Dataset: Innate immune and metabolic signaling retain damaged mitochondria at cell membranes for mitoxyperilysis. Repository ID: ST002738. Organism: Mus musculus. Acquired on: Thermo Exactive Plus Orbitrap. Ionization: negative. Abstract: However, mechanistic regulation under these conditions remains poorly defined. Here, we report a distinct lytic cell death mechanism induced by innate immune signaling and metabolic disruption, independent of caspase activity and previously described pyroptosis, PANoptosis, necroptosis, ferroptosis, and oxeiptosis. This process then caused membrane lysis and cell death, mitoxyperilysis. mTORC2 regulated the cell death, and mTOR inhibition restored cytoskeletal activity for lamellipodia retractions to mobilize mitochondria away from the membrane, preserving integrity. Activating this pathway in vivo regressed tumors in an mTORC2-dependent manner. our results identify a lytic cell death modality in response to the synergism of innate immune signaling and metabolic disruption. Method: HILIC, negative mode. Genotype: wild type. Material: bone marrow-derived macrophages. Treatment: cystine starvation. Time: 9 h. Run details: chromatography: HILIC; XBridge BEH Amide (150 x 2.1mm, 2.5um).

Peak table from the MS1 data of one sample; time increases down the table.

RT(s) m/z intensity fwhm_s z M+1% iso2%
1040 63.169 6.1e4 51 - - -
1040 64.808 4.5e4 21 - - -
1042 323.083 6.2e5 9 - - -
1042 428.059 4.5e5 16 - - -
1042 200.973 3.8e5 18 - - -
1042 119.035 2.5e5 12 - - -
1044 216.099 1.1e6 9 - - -
1044 445.158 9.8e5 9 - - -
1044 328.112 9.2e5 9 - - -
1044 385.073 8.6e5 12 - - -
1044 606.163 6.4e5 9 - - -
1044 501.193 4.1e5 18 - - -
1044 445.093 4.0e5 9 - - -
1044 320.173 3.6e5 12 - - -
1044 101.024 2.8e5 12 - - -
1044 71.013 2.1e5 12 - - -
1044 141.051 1.4e5 16 - - -
1044 694.080 8.7e4 12 - - -
1044 243.049 8.2e4 16 - - -
1046 826.071 1.1e6 12 1 33 -
1046 229.080 6.2e5 9 - - -
1046 418.112 6.0e5 14 - - -
1046 141.062 2.4e5 9 - - -
1046 113.024 2.4e5 11 - - -
1046 402.176 2.0e5 14 - - -
1046 345.016 9.4e4 25 - - -
1046 75.008 8.8e4 94 - - -
1046 141.045 8.2e4 18 - - -
1046 555.042 7.9e4 46 - - -
1046 880.554 7.9e4 14 - - -
1049 894.059 9.6e5 14 - - -
1049 91.633 8.9e5 35 - - -
1049 324.093 7.2e5 9 - - -
1049 215.065 6.1e5 11 - - -
1049 145.062 4.2e5 14 - - -
1049 624.003 3.0e5 7 - - -
1049 541.998 1.9e5 9 - - -
1049 140.981 1.3e5 39 - - -
1051 401.042 2.5e5 35 - - -
1051 97.027 2.1e5 39 - - -
